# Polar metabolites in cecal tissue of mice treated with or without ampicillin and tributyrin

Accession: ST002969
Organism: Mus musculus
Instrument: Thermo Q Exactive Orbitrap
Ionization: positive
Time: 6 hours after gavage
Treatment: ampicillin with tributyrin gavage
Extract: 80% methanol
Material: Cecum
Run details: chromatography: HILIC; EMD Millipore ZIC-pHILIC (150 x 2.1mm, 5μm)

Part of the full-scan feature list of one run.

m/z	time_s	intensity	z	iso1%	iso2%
139.098	1318	1.9e5	-	-	-
72.979	1328	8.2e4	-	-	-
139.098	1338	2.1e5	1	7	-
100.076	1348	6.2e5	-	-	-
72.979	1348	9.6e4	-	-	-
72.979	1354	9.3e4	-	-	-
232.165	1359	8.3e4	-	-	-
171.149	1367	1.6e5	-	-	-
72.979	1367	9.3e4	-	-	-
244.191	1369	1.3e5	-	-	-
126.055	1377	7.2e4	-	-	-
72.979	1381	8.3e4	-	-	-
72.980	1391	7.1e4	-	-	-
72.979	1397	8.3e4	-	-	-
100.076	1401	6.8e5	-	-	-
126.055	1411	7.4e4	-	-	-
132.102	1415	2.1e5	-	-	-
72.980	1427	7.3e4	-	-	-
126.055	1435	6.8e4	-	-	-
152.036	1443	7.8e4	-	-	-
100.076	1445	6.0e5	-	-	-
58.065	1457	7.3e4	-	-	-
139.098	1465	1.7e5	-	-	-
72.979	1467	8.0e4	-	-	-
104.107	1483	2.2e5	-	-	-
72.980	1489	8.5e4	-	-	-
72.980	1510	8.2e4	-	-	-
58.065	1510	6.8e4	-	-	-
74.096	1512	8.6e5	-	-	-
126.055	1512	7.3e4	-	-	-
171.102	1512	6.8e4	-	-	-
134.081	1514	6.3e5	-	-	-
158.118	1514	1.3e5	-	-	-
126.077	1514	7.4e4	-	-	-
151.035	1516	6.0e5	-	-	-
167.013	1516	2.1e5	-	-	-
125.071	1516	1.3e5	-	-	-
140.082	1516	1.2e5	-	-	-
192.062	1516	8.0e4	-	-	-
124.039	1518	1.6e5	-	-	-
100.076	1522	6.3e5	-	-	-
110.060	1524	7.5e4	-	-	-
187.133	1530	1.2e5	-	-	-
173.117	1530	6.9e4	-	-	-
72.979	1542	8.1e4	-	-	-
116.143	1558	6.8e4	-	-	-
130.086	1562	2.3e5	-	-	-
72.980	1566	7.8e4	-	-	-
97.076	1576	7.3e4	-	-	-
126.077	1576	6.8e4	-	-	-
79.021	1580	8.6e5	-	-	-
110.071	1580	1.1e5	-	-	-
144.048	1582	2.4e5	-	-	-
119.039	1582	8.8e4	-	-	-
72.980	1586	8.4e4	-	-	-
153.033	1590	9.5e4	-	-	-
143.040	1590	8.8e4	-	-	-
89.060	1590	7.8e4	-	-	-
72.980	1600	8.7e4	-	-	-
100.050	1604	1.1e5	-	-	-
84.056	1606	2.1e5	-	-	-
125.986	1606	7.4e4	-	-	-
101.115	1608	1.2e5	-	-	-
89.115	1610	7.6e4	-	-	-
151.096	1612	1.5e5	-	-	-
163.133	1614	4.7e5	1	10	-
83.085	1614	8.6e4	-	-	-
290.269	1614	7.9e4	-	-	-
332.162	1614	6.8e4	-	-	-
228.196	1618	3.3e5	1	12	-
278.211	1618	2.6e5	1	20	-
280.263	1618	2.4e5	1	25	-
226.180	1618	9.6e4	-	-	-
200.164	1618	9.0e4	-	-	-
109.101	1618	8.7e4	-	-	-
172.133	1620	8.1e5	1	9	-
338.342	1620	8.0e5	1	24	2
282.279	1620	2.7e5	1	24	-
155.107	1620	1.5e5	-	-	-
222.149	1620	1.0e5	-	-	-
256.263	1620	9.7e4	-	-	-
208.170	1620	8.8e4	-	-	-
107.070	1620	7.6e4	-	-	-
235.181	1622	8.2e4	-	-	-
242.248	1622	7.9e4	-	-	-
663.454	1626	3.5e5	1	46	11
680.480	1626	2.0e5	1	47	12
274.274	1634	1.2e5	1	18	-
537.535	1636	3.0e5	1	37	7
202.180	1644	3.2e5	1	13	-
565.567	1648	2.9e5	1	40	8
139.098	1670	4.2e5	-	-	-
130.086	1725	1.5e5	-	-	-
100.076	1735	5.5e5	-	-	-
